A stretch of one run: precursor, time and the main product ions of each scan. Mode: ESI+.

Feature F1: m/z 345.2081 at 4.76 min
strong (>30%): 251.1306 229.1303 223.1321 110.0293 70.0134
medium (5-30%): 330.1820 262.9615 252.1310 244.1473 214.1035 197.0742 183.1212 178.1080 169.0783 138.0313 129.0669 120.0411 104.9501

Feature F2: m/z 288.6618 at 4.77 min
strong (>30%): 251.1288 223.1315 178.1045 116.0296 110.0301
medium (5-30%): 243.1420 224.1333 214.1022 206.1074 188.9365 179.1073 138.0310 114.9993 111.0370 86.0487 70.0139
weak (<5%): 175.0751 167.0881

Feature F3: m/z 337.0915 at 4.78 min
strong (>30%): 110.0295
medium (5-30%): 337.0921 313.1733 266.1435 244.1451 226.1316 217.1080 168.0828 155.0595 147.0782 130.0494 129.0637 120.0418 111.0340 84.0327 70.0138
weak (<5%): 292.9710 248.1296

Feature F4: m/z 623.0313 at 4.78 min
strong (>30%): 623.0322 540.0021
medium (5-30%): 558.0147 541.0065 477.9852 475.9881 455.9808 415.9624 413.9686 393.9607 331.9388
weak (<5%): 559.0161 351.9482 289.9246 269.9178

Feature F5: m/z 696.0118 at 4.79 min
strong (>30%): 428.2037 331.1486
medium (5-30%): 690.3529 673.3329 542.2709 526.2635 429.2086 388.1597 341.1771 323.1533 296.1471 278.1287 226.0964 217.1065 217.0552 212.1149 126.0177 120.0417

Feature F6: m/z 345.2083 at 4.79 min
strong (>30%): 251.1304 229.1321 223.1319 110.0297 70.0146
medium (5-30%): 252.1310 244.1444 224.1361 214.1039 197.0767 186.1047 178.1049 163.0441 155.0513 116.0314 112.0437 104.9506 84.0332

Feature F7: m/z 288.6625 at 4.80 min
strong (>30%): 251.1302 223.1324 178.1047 116.0303 110.0296
medium (5-30%): 224.1355 138.0292 111.0332 86.0496 70.0138
weak (<5%): 214.1035 211.1208 201.0994 183.1194

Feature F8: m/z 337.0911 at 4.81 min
strong (>30%): 110.0298
medium (5-30%): 337.0915 266.1402 244.1434 217.1090 155.0599 147.0779 130.0484 129.0634 120.0414 92.9989 84.0327 83.0125 70.0128
weak (<5%): 292.9707 231.0972 226.1305 83.9975

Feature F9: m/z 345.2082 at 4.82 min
strong (>30%): 251.1300 229.1339 223.1314 214.1041 110.0291 70.0133
medium (5-30%): 252.1299 244.1468 224.1410 186.1044 183.1202 178.1058 169.0779 163.0439 155.0482 111.0320 104.9503 86.0497

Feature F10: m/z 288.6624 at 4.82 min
strong (>30%): 223.1326 178.1046 110.0296
medium (5-30%): 252.1317 251.1297 224.1360 206.1092 179.1088 116.0305 111.0326 86.0504 70.0126
weak (<5%): 138.0260

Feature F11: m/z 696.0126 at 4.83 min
strong (>30%): 428.2064 331.1465 120.0409
medium (5-30%): 640.8142 429.2049 410.1938 395.2136 388.1631 363.1673 341.1714 323.1544 314.1181 296.1448 229.1313 226.0973 217.0560 212.1198 110.0305

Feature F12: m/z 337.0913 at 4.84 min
strong (>30%): 244.1441 110.0292
medium (5-30%): 337.0934 266.1431 249.1173 231.1021 226.1053 217.1090 155.0590 147.0781 139.0879 130.0484 129.0643 120.0427 92.9991 84.0341 83.0123 70.0144

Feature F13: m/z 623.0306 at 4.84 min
strong (>30%): 623.0322 540.0034
medium (5-30%): 558.0126 541.0076 477.9834 475.9893 455.9810 415.9647 413.9692 393.9609 351.9488 331.9403
weak (<5%): 478.9822 395.9579 353.9419 352.9326 291.9220 289.9251

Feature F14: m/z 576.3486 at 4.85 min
strong (>30%): 326.1946 251.1297 223.1317 211.1196 183.1204 110.0296
medium (5-30%): 576.3500 461.2831 363.1653 314.1557 252.1320 235.0962 229.1322 224.1352 217.0964 178.1035 116.0302 70.0140

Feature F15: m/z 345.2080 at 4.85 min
strong (>30%): 251.1292 229.1330 223.1315 110.0299
medium (5-30%): 252.1323 244.1458 214.1060 183.1192 182.9230 178.1039 169.0777 163.0432 155.0538 120.0409 104.9490 86.0493 84.0336 70.0138

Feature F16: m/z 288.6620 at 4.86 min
strong (>30%): 223.1321 110.0299
medium (5-30%): 251.1288 224.1339 178.1050 138.0295 116.0298 86.0502 70.0135
weak (<5%): 206.1009 84.0334

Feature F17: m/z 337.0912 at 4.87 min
strong (>30%): 110.0294
medium (5-30%): 337.0924 266.1404 248.1314 244.1465 240.1134 217.1075 155.0603 147.0778 130.0485 129.0643 120.0415 84.0338 70.0139
weak (<5%): 184.0762 168.0818 111.0345 83.0108

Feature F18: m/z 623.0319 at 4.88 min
strong (>30%): 623.0319 558.0148 540.0035 477.9832
medium (5-30%): 541.0044 475.9892 455.9810 415.9644 413.9695 393.9621 331.9410
weak (<5%): 457.9805 351.9488

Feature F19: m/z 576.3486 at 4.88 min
strong (>30%): 326.1922 251.1295 223.1313 211.1186 183.1208 110.0299
medium (5-30%): 576.3473 461.2832 439.2870 327.1958 314.1558 252.1320 235.0968 229.1328 224.1327 178.1032 116.0305 70.0136

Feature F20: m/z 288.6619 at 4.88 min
strong (>30%): 223.1310 178.1050 110.0299
medium (5-30%): 251.1304 224.1374 206.1036 179.1057 132.0646 116.0301 86.0483 70.0142
weak (<5%): 183.1213 155.0528

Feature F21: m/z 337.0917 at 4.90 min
strong (>30%): 244.1449 110.0298 70.0135
medium (5-30%): 337.0897 313.1724 266.1447 249.1155 240.1148 231.1022 226.1059 155.0569 147.0785 130.0489 129.0647 123.0155 120.0415 84.0333 83.9964

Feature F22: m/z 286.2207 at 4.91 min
strong (>30%): 178.1051 116.0301 110.0298 86.0486
medium (5-30%): 251.1304 223.1313 183.1252 181.0809 179.1066 174.9869 155.1065 132.0643 120.0377 111.0337 95.0170 92.9989 83.9975
weak (<5%): 155.0482

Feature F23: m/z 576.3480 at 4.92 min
strong (>30%): 326.1953 251.1302 223.1318 211.1189 183.1200 110.0300
medium (5-30%): 576.3482 461.2821 439.2853 314.1604 252.1358 229.1313 224.1343 217.0910 212.1219 178.1033 116.0313 70.0145

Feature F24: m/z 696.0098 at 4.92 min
strong (>30%): 428.2042 331.1494
medium (5-30%): 690.8514 690.3553 673.3504 542.2648 485.7412 485.2372 429.2122 380.2628 374.1648 367.2226 323.1617 296.1447 285.0862 226.0965 217.0572 70.0139

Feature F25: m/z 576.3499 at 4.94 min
strong (>30%): 326.1929 251.1288 223.1312 211.1185 183.1203 110.0301
medium (5-30%): 576.3486 461.2802 327.1963 314.1593 252.1344 229.1322 224.1356 217.0942 184.1224 178.1052 138.0301 116.0301

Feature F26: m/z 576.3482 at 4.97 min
strong (>30%): 326.1924 251.1302 223.1316 211.1194 183.1207 110.0294
medium (5-30%): 576.3530 461.2795 439.2868 327.2019 252.1332 229.1324 224.1343 217.0952 178.1040 138.0284 116.0298 70.0130

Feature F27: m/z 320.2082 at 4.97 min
strong (>30%): 120.0415
medium (5-30%): 166.0539 121.0439 110.0277

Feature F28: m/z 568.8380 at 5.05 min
strong (>30%): 230.0908
medium (5-30%): 469.2453 468.2430 371.1613 339.1841 337.0935 243.1147 231.9622 231.0935 229.1313 226.0892 213.0611 136.0398 133.0245 129.0637 110.0288 83.9973 70.0127

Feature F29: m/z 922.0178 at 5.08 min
strong (>30%): 922.0219
medium (5-30%): 428.2051 344.1707 341.1740 245.0911 244.1091
weak (<5%): 919.5161 500.0052 120.0435

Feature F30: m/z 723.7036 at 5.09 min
strong (>30%): 682.3592 673.3426 528.2787 527.2807 485.2355 430.2236 323.1567 269.0858 226.0950 205.0926 120.0415
medium (5-30%): 682.8571 526.2674 485.7360 410.1917 397.1564 395.2216 212.1167

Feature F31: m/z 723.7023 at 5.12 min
strong (>30%): 528.2825 527.2810 323.1577 226.0952 205.0926 120.0421
medium (5-30%): 683.3593 682.3584 673.3491 485.2357 430.2222 410.1917 397.1536 395.2224 380.1586 295.1604 269.0892 212.1146

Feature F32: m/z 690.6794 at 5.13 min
strong (>30%): 485.2380 428.2066 331.1457 229.1339
medium (5-30%): 674.3442 673.3440 549.4826 526.2683 439.2873 429.2084 397.1599 395.2193 323.1575 296.1442 278.1321 251.1311 226.0949 120.0421

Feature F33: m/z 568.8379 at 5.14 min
strong (>30%): 230.0898
medium (5-30%): 566.3676 552.7809 538.3727 468.2450 339.1891 245.1012 231.0929 229.1308 226.0974 213.0645 163.0380 133.0214 129.0652 110.0293 86.0515
weak (<5%): 244.1433

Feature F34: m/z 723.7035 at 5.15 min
strong (>30%): 527.2813 323.1581 205.0936
medium (5-30%): 682.3483 624.8236 528.2778 485.2388 430.2239 410.1944 397.1582 380.1622 313.1356 296.1465 269.0881 226.0959 212.1145 183.1198 120.0408

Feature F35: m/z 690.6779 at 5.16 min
strong (>30%): 429.2097 428.2050 331.1469
medium (5-30%): 682.3527 673.3425 632.8193 549.4883 537.4893 533.7676 397.1534 380.1572 323.1568 296.1452 278.1354 269.0895 229.1312 195.0865 120.0416

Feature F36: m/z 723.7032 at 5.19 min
strong (>30%): 673.3428 527.2783 485.2345 410.1948 380.1634 323.1583 205.0920 120.0404
medium (5-30%): 682.8549 528.2858 430.2204 428.2051 397.1544 269.0866 226.0955 212.1173 159.0789 118.0453

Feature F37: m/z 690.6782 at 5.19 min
strong (>30%): 428.2076 331.1494 229.1318
medium (5-30%): 682.8552 673.3441 550.4902 549.4791 537.4847 485.2402 429.2078 395.2276 380.1643 323.1574 278.1368 269.0859 251.1289 212.1136 120.0411

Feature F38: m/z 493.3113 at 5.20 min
strong (>30%): 493.3085 229.1336
medium (5-30%): 235.1242 136.0407 129.0639 104.9478 70.0134
weak (<5%): 262.9651 231.1363 169.0535 128.9156 111.0344

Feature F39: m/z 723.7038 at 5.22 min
strong (>30%): 682.8599 528.2813 527.2785 485.2352 430.2212 323.1581 205.0927
medium (5-30%): 682.3541 673.3478 632.8193 526.2556 485.7325 397.1561 380.1556 296.1410 295.1653 269.0853 120.0413

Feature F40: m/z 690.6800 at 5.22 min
strong (>30%): 549.4799 537.4824 429.2092 428.2094 331.1486 229.1319
medium (5-30%): 682.3556 673.3442 550.4894 485.7379 485.2417 461.2821 397.1552 380.1599 323.1588 278.1320 269.0881 212.1166

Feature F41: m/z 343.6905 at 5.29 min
strong (>30%): 251.1263 229.1334 223.1308 214.1051 110.0293 70.0146
medium (5-30%): 310.1830 255.2179 230.1353 197.0771 186.1054 183.1217 178.1082 163.0410 120.0399 104.9918 104.9499 86.0506

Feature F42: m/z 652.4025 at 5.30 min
strong (>30%): 337.0912 244.1082
medium (5-30%): 650.2921 649.5550 440.2445 428.2087 381.2683 378.2931 338.0897 311.1994 310.1997 245.1109 230.0928 213.1374 197.1009 185.1345 169.1027 115.0456

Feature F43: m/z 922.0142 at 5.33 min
strong (>30%): 922.0168
medium (5-30%): 838.4499 620.3232 345.1662 341.1686 300.9880 244.1062 228.9581
weak (<5%): 348.9988 325.1345 325.0958

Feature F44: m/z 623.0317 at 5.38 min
strong (>30%): 623.0338 540.0037 477.9833
medium (5-30%): 558.0148 541.0051 475.9885 455.9829 415.9644 413.9704 393.9616 331.9385
weak (<5%): 353.9423 351.9472 289.9263

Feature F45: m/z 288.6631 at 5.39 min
strong (>30%): 223.1315 178.1051 110.0295
medium (5-30%): 251.1309 234.1110 224.1339 214.1080 206.1027 116.0305 70.0141
weak (<5%): 252.1350 187.0826 111.0293 86.0484

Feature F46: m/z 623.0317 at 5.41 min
strong (>30%): 623.0319 540.0023
medium (5-30%): 558.0131 541.0023 477.9831 475.9875 455.9789 415.9604 413.9677 393.9594 351.9474 331.9421
weak (<5%): 478.9801 353.9430 291.9196 289.9259

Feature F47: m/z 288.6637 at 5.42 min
strong (>30%): 251.1293 223.1314 178.1047 110.0296
medium (5-30%): 252.1334 224.1326 206.1024 184.1258 138.0303 117.0363 116.0307 111.0328 86.0498 83.0119 70.0142

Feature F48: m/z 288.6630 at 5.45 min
strong (>30%): 223.1311 116.0311 110.0302
medium (5-30%): 251.1293 224.1323 178.1045 138.0305 111.0343 86.0483 70.0155
weak (<5%): 234.0964 214.1113 211.1243 179.1106 166.0376 83.0126

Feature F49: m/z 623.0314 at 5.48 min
strong (>30%): 623.0325 540.0035
medium (5-30%): 558.0140 541.0081 477.9839 475.9869 457.9789 455.9797 415.9630 413.9698 393.9597 351.9481 331.9391
weak (<5%): 289.9230 287.9305 115.0459

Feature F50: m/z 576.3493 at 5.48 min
strong (>30%): 576.3503 326.1946 251.1287 223.1326 211.1184 183.1205
medium (5-30%): 519.2617 462.2809 461.2834 252.1355 229.1340 224.1368 212.1185 184.1296 178.1053 116.0307 110.0302 104.9492

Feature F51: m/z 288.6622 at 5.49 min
strong (>30%): 251.1295 223.1328 178.1035 116.0300 110.0295
medium (5-30%): 287.1306 252.1321 233.1224 224.1311 214.1073 179.1069 155.0605 138.0294 111.0305
weak (<5%): 186.1064 175.0812 123.0169 86.0495

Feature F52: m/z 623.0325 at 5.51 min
strong (>30%): 623.0307 540.0032 477.9838
medium (5-30%): 558.0142 541.0026 475.9875 455.9766 415.9653 413.9651 393.9603 351.9479 331.9379
weak (<5%): 457.9755 395.9569 289.9238 287.9304 115.0444

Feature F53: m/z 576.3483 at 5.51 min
strong (>30%): 576.3525 326.1933 251.1305 223.1307 211.1189 183.1213
medium (5-30%): 519.2530 461.2792 439.2831 363.1576 327.1897 229.1287 212.1229 206.0997 187.0772 178.1031 116.0296 110.0286

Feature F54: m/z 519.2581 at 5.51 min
strong (>30%): 519.2574
medium (5-30%): 517.3685
weak (<5%): 363.1544 320.1428 251.1139 251.0253 186.9688 162.0215 128.9176 104.9477

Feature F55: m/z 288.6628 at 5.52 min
strong (>30%): 251.1288 223.1309 116.0296 110.0300
medium (5-30%): 224.1341 206.1067 183.1185 178.1042 92.9996 70.0146
weak (<5%): 229.1319 179.1082 138.0335 137.0602 86.0481

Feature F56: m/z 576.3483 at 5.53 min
strong (>30%): 326.1931 251.1281 223.1313 211.1173 183.1209 110.0288
medium (5-30%): 576.3539 520.2639 519.2563 461.2753 433.2895 229.1293 224.1354 212.1176 206.1010 178.1029 138.0292 116.0292

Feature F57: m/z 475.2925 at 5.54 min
strong (>30%): 363.1601 307.0946 251.0261
medium (5-30%): 473.3382 364.1643 308.1000 252.0306
weak (<5%): 419.2170 365.1678 253.0315 229.1271 174.9837

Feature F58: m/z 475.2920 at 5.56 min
strong (>30%): 363.1616 307.0930 251.0259
medium (5-30%): 473.3376 419.2263 364.1649 308.0992 252.0268
weak (<5%): 228.9628 147.0857

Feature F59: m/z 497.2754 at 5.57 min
strong (>30%): 497.2762
medium (5-30%): 442.2143 441.2078 186.9645 104.9503
weak (<5%): 495.2661 437.2394 385.1438 110.0258

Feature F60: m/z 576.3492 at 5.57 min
strong (>30%): 519.2586 326.1919 251.1289 223.1324 211.1192 183.1203 110.0292
medium (5-30%): 576.3489 520.2689 461.2834 252.1349 229.1296 224.1357 179.1057 178.1013 138.0276 116.0321 104.9505

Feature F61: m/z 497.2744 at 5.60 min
strong (>30%): 497.2759
medium (5-30%): 442.2137 441.2109
weak (<5%): 495.2576 385.1394 364.1656 309.0964 186.9694 123.0021 116.0281 104.9498

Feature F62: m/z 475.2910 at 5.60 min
strong (>30%): 363.1605 307.0942 251.0262
medium (5-30%): 473.3408 364.1639 308.0976 252.0294
weak (<5%): 419.2268

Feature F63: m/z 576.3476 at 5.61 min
strong (>30%): 520.2597 519.2586 326.1935 251.1309 223.1308 211.1195 183.1206
medium (5-30%): 576.3448 568.2795 497.2762 461.2778 433.2879 363.1541 229.1291 178.1053 117.0341 116.0299 110.0302

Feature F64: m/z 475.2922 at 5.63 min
strong (>30%): 363.1607 307.0939 251.0259
medium (5-30%): 419.2257 364.1652 308.0964 252.0287
weak (<5%): 473.3365

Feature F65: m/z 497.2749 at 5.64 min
strong (>30%): 497.2758 441.2082
medium (5-30%): 442.2138
weak (<5%): 385.1472 309.1104 267.1013 186.9682 181.0528 160.9841 137.0955 136.0376 104.9494

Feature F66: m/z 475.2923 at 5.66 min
strong (>30%): 363.1607 307.0933 251.0265
medium (5-30%): 473.3389 419.2249 364.1637 308.0985 252.0310 147.0869

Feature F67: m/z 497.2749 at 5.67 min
strong (>30%): 497.2749
medium (5-30%): 442.2159 441.2089 128.9148 104.9477
weak (<5%): 385.1434 292.9471 268.9813 186.9675 166.9752 136.0388 105.9537

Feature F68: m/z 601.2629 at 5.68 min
strong (>30%): 520.2621 519.2576
medium (5-30%): 598.3291 521.2693
weak (<5%): 599.3254

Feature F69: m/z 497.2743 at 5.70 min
strong (>30%): 497.2760
medium (5-30%): 442.2123 441.2117 186.9658 104.9497
weak (<5%): 244.9344 181.0660 172.9562 128.9164

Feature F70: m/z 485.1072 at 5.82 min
strong (>30%): 485.1047 483.2173 351.1891 186.9703
medium (5-30%): 483.2640 244.1474 172.9523 133.0491 128.9161 104.9487 95.0413

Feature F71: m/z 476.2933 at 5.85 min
strong (>30%): 476.2948 474.2753 363.1614 307.0922 251.0270
medium (5-30%): 420.2274 418.2232 364.1655 308.0981 252.0312 229.1330 228.9633
weak (<5%): 419.2260 269.0388 225.0190 186.9670 179.0376 128.9211

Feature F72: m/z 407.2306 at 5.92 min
strong (>30%): 407.2322
medium (5-30%): 186.9665 104.9503
weak (<5%): 323.1572 162.0183

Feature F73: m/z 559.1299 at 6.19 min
strong (>30%): 559.1272
medium (5-30%): 519.2549 357.0608 356.0555 301.1967 228.9615 225.0406 223.0399
weak (<5%): 557.3314 360.1912 355.0562 301.0507 300.0403 284.9926 225.0209 224.0355 184.8592 128.9142

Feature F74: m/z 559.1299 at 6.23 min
strong (>30%): 559.1290
medium (5-30%): 557.4199 519.2596 357.0585 302.1957 301.1946 300.0440 263.1187 242.8268 229.1340 228.9603 227.0171 226.0239 225.0421 223.0381 186.9636 184.8600 104.9468

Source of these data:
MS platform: impact HD
Run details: run type: medium control; setting: growth temperature 30 C; extract: methanol; medium: DSMZ medium 535
Data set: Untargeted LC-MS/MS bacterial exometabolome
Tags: Natural products
Repository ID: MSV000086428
